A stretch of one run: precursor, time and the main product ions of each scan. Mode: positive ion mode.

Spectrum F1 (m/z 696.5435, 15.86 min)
309.2808 100
310.2852 20
679.4937 10
309.3224 7
680.5020 6
311.2865 4
679.5316 3
177.1101 3
133.0809 3
309.3432 3

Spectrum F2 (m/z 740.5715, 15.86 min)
309.2791 100
310.2838 22
309.3039 10
309.3090 9
133.0867 6
723.5178 5
599.5051 4
177.1086 4
89.0604 3
600.5122 3
599.5243 2
310.3129 2
353.2941 2

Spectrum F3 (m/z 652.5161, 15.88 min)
309.2790 100
310.2810 19
635.4780 16
636.4762 8
309.3340 2
177.1129 2
89.0594 2

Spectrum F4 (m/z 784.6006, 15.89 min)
309.2782 100
784.5995 36
89.0569 21
781.2067 16
782.1848 16
309.3106 15
373.1169 14
357.1508 12
433.1427 11
87.0418 11
676.8819 11
250.1753 10
379.8595 10
156.0671 10
323.0650 10
535.3287 10
782.6536 10
249.2247 9
532.4071 9
97.0591 9
133.0862 9
457.0658 9
507.2548 9
559.7352 9
274.2637 9
488.1208 9
499.9444 9
271.2098 8

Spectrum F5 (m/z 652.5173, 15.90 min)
309.2805 100
310.2834 17
635.4753 11
309.3170 4
310.3058 4
636.4714 3
133.0882 3
89.0604 2

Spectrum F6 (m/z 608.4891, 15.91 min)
309.2803 100
310.2824 20
355.0701 18
591.4534 13
591.4461 13
239.0949 12
299.0598 7
592.4462 7
285.0117 4
303.0198 4
310.3168 4
89.0590 3
356.0676 3
309.3461 3
418.9964 3
167.0568 3
311.2866 3
309.3379 3
133.0854 3

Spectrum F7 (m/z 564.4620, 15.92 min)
309.2791 100
310.2805 22
309.3009 15
547.4247 11
548.4291 5
177.1120 4
237.1113 4
309.3497 3
311.2853 3
309.2096 3
133.0838 3
309.3287 2
547.4471 2

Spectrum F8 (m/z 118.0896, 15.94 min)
86.0965 100
86.1117 82
73.8921 15
75.9511 15

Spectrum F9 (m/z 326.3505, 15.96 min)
247.0231 100
271.9262 93
167.1087 90
162.0558 86
181.1594 81
127.0495 79
218.8636 79
195.0347 74
139.0573 71
240.1757 71
295.0226 69
212.2002 67
189.0104 64
246.7609 64
195.0454 60
313.0351 60
117.0730 57
186.1089 57
308.1332 57
309.3517 57
132.9856 55
167.0829 55
232.0676 55
194.0397 50
206.0506 50
242.0035 50
173.0759 48
254.8824 48

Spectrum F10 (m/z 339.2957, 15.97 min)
339.2938 100
297.1483 8
257.0769 8
200.1084 7
253.0601 7
337.3035 7
225.8829 6
238.0264 6
121.1022 6
301.0932 6
240.9925 6
151.1570 5
200.8627 5
282.2845 5
256.9223 5
265.2579 5
309.1794 5
311.0233 5
337.1573 5
130.0748 4
247.2686 4
294.2448 4
301.0746 4
179.0496 3
195.0732 3
304.8529 3

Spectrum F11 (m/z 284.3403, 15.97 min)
175.1302 100
182.0382 100
126.1366 97
247.1170 97
247.1507 86
128.0401 80
253.0820 80
181.0090 77
108.0782 74
282.2768 74
120.0818 71
265.9240 69
282.3540 69
100.0513 63
252.0748 60
279.9028 57
133.0916 49
251.9703 34
182.8715 31
241.9559 31
172.8142 29
235.8397 29

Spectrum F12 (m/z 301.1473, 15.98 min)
113.0603 100
299.1890 42
235.8726 36
284.2375 24
299.3135 23
268.1253 22
131.0701 21
132.9891 21
239.0880 21
284.1884 21
127.1133 20
226.9125 20
283.1854 20
213.9073 19
258.0351 19
153.0734 18
187.1043 18
284.3020 18
213.0641 17
236.8729 17
247.1603 17
184.9038 16
267.2687 16
173.0457 16
239.1637 16
236.2842 15
267.1986 14
177.1109 14

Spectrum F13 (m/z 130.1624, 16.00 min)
121.9640 100
121.9967 25
102.9461 22
88.1119 21
94.0588 19
83.8762 9

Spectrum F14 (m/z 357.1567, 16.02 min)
357.1582 100
249.1867 32
327.0504 25
250.1898 24
341.0588 22
161.1003 19
177.0865 19
177.1068 17
161.1100 16
95.0845 15
228.9973 15
274.1192 14
85.1046 14
290.9142 14
301.1198 14
133.0739 13
150.0562 13
163.0394 13
86.1117 12
103.0782 12
191.0299 12
208.9083 12
249.2029 12
355.2916 12
133.0651 12
148.1141 12
261.9349 12
267.0260 12

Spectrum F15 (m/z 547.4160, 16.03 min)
193.0144 100
305.1397 90
323.1484 52
211.0224 32
346.1588 16
324.1500 14
194.0163 13
306.1384 13
323.1753 12
193.0366 11
365.1977 11
298.3473 11
337.1697 9
270.1766 6
381.0738 5
307.1573 5
487.0924 4
305.1871 4
355.2887 4
192.9261 4
193.2111 3
234.0481 3
279.8080 3
415.0857 3
221.1387 3
399.1423 3
113.1348 3
481.1852 3

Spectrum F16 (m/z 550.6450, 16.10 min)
298.3491 100
193.0126 99
87.0435 59
306.1439 53
323.1454 42
305.1406 41
194.0168 39
297.2773 36
291.2153 33
324.1454 33
233.1733 30
175.1366 26
299.3532 22
157.1286 20
215.1586 20
313.7302 16
158.1229 14
261.1714 14
548.6099 14
297.3511 13
218.1485 12
229.1432 12
230.0061 12
265.1607 12
548.6329 12
458.3463 12
386.0655 11
243.1432 11

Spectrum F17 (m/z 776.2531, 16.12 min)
299.0648 100
355.0734 92
223.0656 55
445.1225 53
371.0988 48
357.0692 36
373.1139 33
371.1150 27
360.0277 25
359.0393 23
297.0782 23
372.1170 23
285.0107 22
372.0959 22
359.0539 21
355.0539 19
429.1048 18
356.0666 18
357.0540 18
359.1053 16
371.1602 15
446.1397 15
520.1440 14
389.1816 13
287.0096 13
301.0542 13
339.2907 13
285.0357 12

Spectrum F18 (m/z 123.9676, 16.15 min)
122.0947 100
116.1440 24
121.9663 22
121.9866 20
92.0505 19
108.0782 18
106.0823 17
107.0732 10

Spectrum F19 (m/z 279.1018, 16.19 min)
149.0241 100
219.0565 41
220.0584 21
171.0380 18
95.0056 12
121.0273 11
191.0829 10
173.0488 10
172.0365 8
183.0341 8
220.0783 7
201.0526 7
238.1232 7
167.0346 7
141.0664 6
129.0711 6
133.0297 6
186.1152 6
109.0991 5
102.0456 5
121.0365 5
147.1191 5
152.0618 5
208.1125 5
216.2219 5
233.0808 5
116.0615 5
170.0243 5

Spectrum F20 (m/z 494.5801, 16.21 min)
270.3166 100
298.3456 20
341.0711 19
357.1541 18
283.1821 12
413.3294 12
325.1485 11
288.8773 10
323.1118 10
491.3652 8
283.2742 7
364.8307 7
123.9404 7
219.8771 7
225.1611 7
321.8006 7
374.2385 7
96.9294 6
271.3232 6
373.1347 6
411.4043 6
215.1270 6
251.0477 6
361.1442 6
453.0980 6
475.3333 6
131.0683 6
193.0856 6

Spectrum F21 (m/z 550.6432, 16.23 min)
298.3447 100
305.1375 37
306.1448 34
324.1574 34
347.1730 23
211.0255 19
299.3642 19
416.0995 18
305.1671 16
385.0809 15
297.2811 15
206.8755 15
306.1292 15
87.0440 14
193.0168 14
193.0069 14
212.0311 13
399.0951 13
107.0811 12
276.2724 12
298.2879 12
323.1507 12
275.1568 11
215.1697 10
503.1430 10
101.0630 10
297.3727 10
400.1001 9

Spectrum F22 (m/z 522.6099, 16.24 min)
495.8359 100
357.1369 92
270.3154 56
357.1319 55
298.3476 50
477.8022 45
357.1635 40
268.3045 39
399.7896 38
496.8420 30
341.1200 26
107.9636 24
309.2090 22
167.0533 21
344.1245 21
174.9702 20
411.0132 20
163.1372 19
300.9365 19
390.2679 19
212.0598 19
142.9435 17
391.2029 17
399.8154 17
479.0921 17
309.3194 17
310.2948 17
376.2520 17

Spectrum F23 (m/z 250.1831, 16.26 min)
196.9667 100
241.9917 78
206.8887 34
241.9811 33
193.0877 32
162.0694 28
81.0681 27
150.1068 27
215.0597 27
147.0318 27
178.1208 26
106.0665 25
233.0878 24
120.0852 23
171.0238 23
97.0651 22
107.0716 21
230.1942 19
242.0250 18
220.0973 15
250.1826 12
154.8703 9
247.9575 8
248.2758 8

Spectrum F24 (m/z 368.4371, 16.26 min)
366.3043 100
227.1293 96
163.1704 67
171.1059 67
279.2424 67
248.9396 64
254.9900 64
165.1002 62
101.0707 60
151.0742 60
302.1620 60
109.1023 58
201.0667 58
249.0700 58
323.8910 58
99.1195 56
248.0636 53
183.1014 51
284.2013 51
331.3416 51
163.1137 49
310.3109 49
158.9643 44
267.0010 44
173.8481 42
365.3601 42
259.2340 40
333.1972 40

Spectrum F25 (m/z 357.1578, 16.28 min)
355.1511 100
327.0549 16
341.3643 15
355.1863 12
342.0744 10
135.0822 9
185.0558 9
247.2228 9
270.0513 9
109.1023 9
355.2844 9
198.1491 8
227.1362 8
334.8171 8
355.2137 8
142.9380 8
147.0281 8
299.1440 8
355.2455 8
160.9546 7
307.1344 7
341.0616 7
341.0870 7
310.3163 7
355.0926 7
212.2136 7
223.9682 7
139.0518 7

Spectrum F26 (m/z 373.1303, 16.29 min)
253.2186 100
253.2063 83
371.1382 44
371.1237 40
370.4493 33
322.3170 31
167.0533 27
179.0373 27
238.8490 25
284.0800 24
371.1603 24
102.0797 23
301.2871 23
283.0489 22
286.0081 22
90.0987 22
145.1003 22
285.0200 22
129.0606 21
201.1513 21
123.1169 20
178.8960 20
285.0665 20
111.0424 19
274.0204 19
304.0836 19
324.2355 19
335.2290 19

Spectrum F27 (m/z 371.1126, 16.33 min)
369.4288 100
368.4343 62
227.1259 37
129.0561 26
323.9406 26
324.3550 26
327.0753 25
355.0810 23
355.0625 22
223.1488 21
354.1989 21
118.0656 20
196.0687 20
243.0143 20
275.2635 20
111.0424 18
179.1438 18
335.2094 18
226.9540 17
270.1746 17
95.0830 16
184.8913 16
187.0750 16
222.1688 16
267.0010 16
268.2481 16
268.9983 16
288.9696 16

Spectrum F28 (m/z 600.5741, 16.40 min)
582.5521 100
282.2809 56
300.2921 44
264.2689 30
282.3002 22
357.1768 22
357.1518 21
439.0824 21
254.2838 20
583.5477 19
583.5643 18
177.1297 17
355.1531 16
565.5451 16
582.4557 15
179.2237 14
357.1349 14
487.1641 13
107.0858 12
138.9869 12
157.1207 12
205.0981 12
283.2910 12
313.0839 12
323.3072 12
340.8948 12
383.3313 12
141.0682 12

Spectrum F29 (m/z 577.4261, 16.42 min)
175.1354 100
284.7079 77
233.1759 75
203.1300 68
117.0921 60
87.0467 48
279.1810 42
209.1154 32
157.1204 31
293.7107 31
337.2191 30
261.1724 29
284.2670 28
517.0488 27
357.1508 24
395.2590 24
528.3742 24
101.0955 24
225.1703 22
577.4213 22
497.4336 21
570.9091 21
291.2119 20
87.0318 20
87.0546 20
285.2035 20
130.0468 19
138.0140 19

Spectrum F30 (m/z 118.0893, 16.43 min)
118.0878 100
86.0955 43
106.2605 8
89.0599 6
70.6827 5

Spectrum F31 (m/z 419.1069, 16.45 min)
417.1096 100
171.1429 33
149.0255 29
386.0866 27
179.0499 26
399.1033 24
177.0574 23
313.0984 23
385.0626 18
346.0868 16
401.0872 16
283.0605 16
296.0674 15
250.1850 15
398.8365 12
156.0499 11
276.0234 11
237.0732 11
151.0761 10
295.0752 10
345.1135 10
97.0651 10
107.0842 10
151.0930 10
139.0537 9
169.1273 9
285.0898 9
286.0883 9

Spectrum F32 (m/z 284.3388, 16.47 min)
97.0651 100
202.0077 100
251.9144 94
113.0582 91
195.0946 91
241.1113 91
271.1316 91
223.2014 88
149.0565 85
181.1079 85
81.0667 82
156.1761 82
208.0463 82
218.9361 82
223.1373 82
254.8971 82
239.0880 79
221.0431 76
95.0218 70
129.1006 70
152.9939 70
282.1302 61
95.0875 58
176.8828 55
196.0794 55
265.2604 51
101.0599 48
241.2397 45

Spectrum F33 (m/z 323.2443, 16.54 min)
113.1331 100
303.2300 92
132.0657 87
193.0218 87
321.2461 84
154.0959 82
151.0930 79
280.1000 79
161.1353 76
217.8547 76
250.1753 74
299.0963 74
118.0789 71
149.0247 71
211.0467 71
279.0940 71
96.0512 68
139.1078 68
193.0112 68
82.9437 66
198.1340 63
200.8562 61
202.1099 61
274.0863 61
132.9697 58
181.0523 58
281.2490 58
305.1363 53

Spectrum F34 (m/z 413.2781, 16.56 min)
301.1420 100
411.3310 30
357.1438 27
271.1552 15
189.0156 11
397.1336 9
303.1454 8
411.3515 8
352.1276 8
341.2547 7
279.0889 7
123.0473 7
95.0860 6
119.0557 6
163.1117 6
345.2045 6
347.1498 6
133.0880 6
161.0945 6
273.2506 6
371.1620 6
162.9104 6
272.1736 6
311.2879 6
385.0764 6
179.1438 6
208.0794 6
344.9628 6

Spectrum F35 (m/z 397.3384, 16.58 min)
357.1463 100
303.1754 49
357.1801 36
379.3413 24
173.0407 21
387.0627 20
195.1189 20
145.0911 17
245.1764 17
285.1699 17
147.0648 17
191.9874 17
330.2557 16
353.1452 16
106.0760 15
127.1478 15
121.0601 14
151.0253 14
368.7476 14
381.2242 14
359.0381 14
364.0446 14
107.0557 13
251.0696 13
327.1501 13
328.2780 13
379.1080 13
380.3608 13

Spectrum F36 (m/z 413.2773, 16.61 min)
301.1416 100
302.1397 24
411.3237 20
302.1643 15
357.1434 12
357.1564 11
301.1873 11
343.1779 11
173.0952 10
301.1693 10
373.1363 9
396.1318 9
271.1493 7
411.3577 7
411.0916 7
213.1222 6
185.1599 6
109.0687 6
301.1012 6
361.0598 6
162.1220 6
189.0222 6
311.1421 6
316.9965 6
411.2787 6
133.1004 6
175.1180 6
217.0330 6

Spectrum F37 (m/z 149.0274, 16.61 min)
123.9643 100
149.0237 29
121.0270 27
121.0420 11
93.0338 5
124.9630 5
98.0388 5
123.8808 4
133.0845 4
133.1145 4
74.0145 4
109.0751 4
111.0473 4
123.9960 4
124.0342 4
88.0774 4
108.0193 3
99.0646 3
122.0677 3
119.9745 3
130.0294 3
133.0739 3
107.0605 3
133.9636 3
146.9780 3
94.0662 3
137.9853 3
91.0559 2

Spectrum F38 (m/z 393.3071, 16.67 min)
149.0236 100
167.0340 20
150.0267 11
183.2110 9
241.2537 5
113.1323 4
117.0910 3
168.0365 3
184.2175 3
193.1462 3
149.0476 3
299.2971 3
281.1732 3
121.0286 2

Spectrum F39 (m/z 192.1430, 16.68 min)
135.0419 100
105.0708 85
133.0645 80
107.0491 80
108.9020 42
79.0527 28
190.1592 21
89.0362 20
118.0423 19
130.0670 17
138.0338 17
176.0714 15
134.0717 14
106.0397 14
177.0926 14
105.1431 13
106.0696 13
104.0674 12
122.0525 11
121.9680 11
90.0464 10
107.0652 10
108.9105 9
119.0607 9
89.0585 8
135.0680 8
136.0000 5
105.0442 4

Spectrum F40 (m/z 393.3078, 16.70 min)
149.0241 100
167.0349 17
183.2115 12
150.0265 12
117.0919 7
127.1473 6
375.3479 6
241.2516 5
299.2978 5
195.1219 5
297.2438 4
85.1003 4
193.1459 4
149.0504 4
281.1824 4
113.1333 4
141.1654 4
184.2151 3
121.0295 3
99.1186 3
242.2569 3
297.2295 2

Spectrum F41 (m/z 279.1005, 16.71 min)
149.0246 100
219.0588 94
173.0486 33
149.0388 28
150.0290 23
183.0325 20
171.0336 19
121.0267 12
220.0587 9
121.0163 7
174.0924 7
238.0783 7
186.0233 6
171.0531 6
262.1580 6
115.0544 6
173.0780 6
218.9791 6
277.2914 6
219.0866 5
96.9385 5
204.0056 5
112.0367 5
159.0802 5
177.0742 5
189.0588 5
199.0271 5
116.0516 5

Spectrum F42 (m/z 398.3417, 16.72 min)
357.1475 100
358.1533 53
396.3315 50
295.2278 41
298.2423 36
357.1796 31
284.8029 24
341.1662 24
299.1758 23
376.2520 23
384.0209 23
209.1828 22
157.0459 22
303.2806 22
187.0624 20
291.2824 20
353.8014 20
396.3518 20
84.9352 19
105.0677 19
117.0896 19
132.9591 19
142.9417 19
225.9796 19
380.2325 19
395.4472 19

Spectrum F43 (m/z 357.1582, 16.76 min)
355.3089 100
107.0724 93
327.0421 89
327.0699 84
155.0533 62
270.9124 61
195.0753 57
103.0906 55
166.0773 55
236.8752 55
227.0739 54
241.8321 52
337.2754 52
88.0487 50
238.0358 50
322.3088 50
173.1303 48
315.1621 48
271.0610 46
296.3098 46
119.0925 45
175.1545 45
195.0283 45
208.9614 45
219.0606 45
226.0624 45
296.3282 45
181.0873 43

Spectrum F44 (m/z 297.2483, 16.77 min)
297.2521 100
183.1718 37
240.9663 36
147.0021 35
162.0986 30
279.0659 27
247.8924 26
219.9020 25
210.0627 23
224.1355 23
179.0700 21
231.9301 21
167.9448 20
282.1019 20
149.0116 19
281.1052 16
175.0917 14
279.7798 14
182.9854 12
282.3076 8

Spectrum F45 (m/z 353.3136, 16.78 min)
353.3093 100
175.1322 21
336.1742 21
89.0628 20
310.1114 20
191.0955 19
293.0958 18
107.0731 18
157.1610 18
163.1293 18
187.0582 18
287.1172 18
338.0883 18
103.0735 17
275.0349 17
275.2584 17
296.2966 17
310.1572 17
151.0968 16
311.1231 16
179.0864 16
335.2906 15
279.0275 14
163.1176 14
337.1489 14
276.0819 13
304.9491 13
308.2434 13

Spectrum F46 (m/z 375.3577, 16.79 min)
297.2414 100
298.2459 18
107.0687 16
276.2682 7
275.2584 6
327.0544 5
343.1143 5
187.1106 5
320.3194 4
267.9850 3
189.0146 3
329.0606 3
85.1004 3
278.1639 3
357.2044 3
359.3224 3
109.0735 3
132.0974 3
135.1178 3
166.0477 3
203.1275 3
342.1650 3
373.3151 3
179.1110 3
130.0573 3
152.0693 3
251.2297 3
240.0002 3

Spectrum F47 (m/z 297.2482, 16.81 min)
105.0301 100
199.1243 95
115.9741 90
90.9756 82
219.8975 82
205.0674 80
283.1622 80
184.9787 77
211.1023 77
253.1136 77
161.0265 69
195.1031 69
220.9452 69
206.0616 67
227.9814 64
271.0005 64
171.1219 62
235.0997 62
169.1173 59
254.1400 59
86.0989 54
92.9811 51
295.2041 51
153.1075 49
256.2970 44
295.2251 41
109.1039 33
244.8313 31

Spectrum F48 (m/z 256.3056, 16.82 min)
144.1742 100
141.0573 44
230.0896 43
209.0300 40
227.1316 36
241.1137 35
143.1339 34
146.0608 34
97.0636 33
149.1349 33
144.0695 32
170.0942 30
239.1495 30
217.0759 29
168.0758 28
172.1006 28
175.0370 28
107.0890 27
179.0618 27
225.1174 26
143.1230 25
210.1048 24
215.1764 23
184.0845 21
227.1685 21
210.0671 18
241.1398 17
243.2029 12

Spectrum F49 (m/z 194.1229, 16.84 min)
135.0443 100
107.0483 35
133.0650 33
105.0704 28
135.0577 14
192.1385 11
89.0371 7
77.0376 6
136.0497 6
103.0517 5
108.0509 4
106.0716 4
134.0690 4
79.0554 4
135.0885 3
192.1584 3
90.0459 3
79.0576 3
105.0460 3
136.0589 3
78.0449 2

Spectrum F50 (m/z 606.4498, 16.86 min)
87.0444 100
117.0899 90
233.1793 74
175.1331 61
99.0792 56
284.7057 55
239.0939 41
203.1303 37
453.3300 34
339.1573 33
439.1482 32
283.2688 31
139.9142 30
175.1221 30
457.0790 30
355.0727 26
279.1807 25
258.1668 24
301.1407 24
313.7343 24
371.1698 24
319.7443 23
192.1826 23
293.7120 22
331.1856 22
251.1812 22
278.2278 22
439.1058 21

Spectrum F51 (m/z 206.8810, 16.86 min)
149.0580 100
147.0793 23
149.0977 20
79.0683 16
105.0756 15
123.0524 14
133.0792 14
205.0937 14
176.1466 13
121.9663 12
199.9849 12
174.0823 12
83.0413 11
123.0677 11
174.9965 11
140.0465 10
147.0411 9
105.0410 9
103.0517 9
150.0618 9
104.0612 8
119.0824 8
205.1419 5
148.9892 5
146.8091 5
121.0635 3
147.0615 3
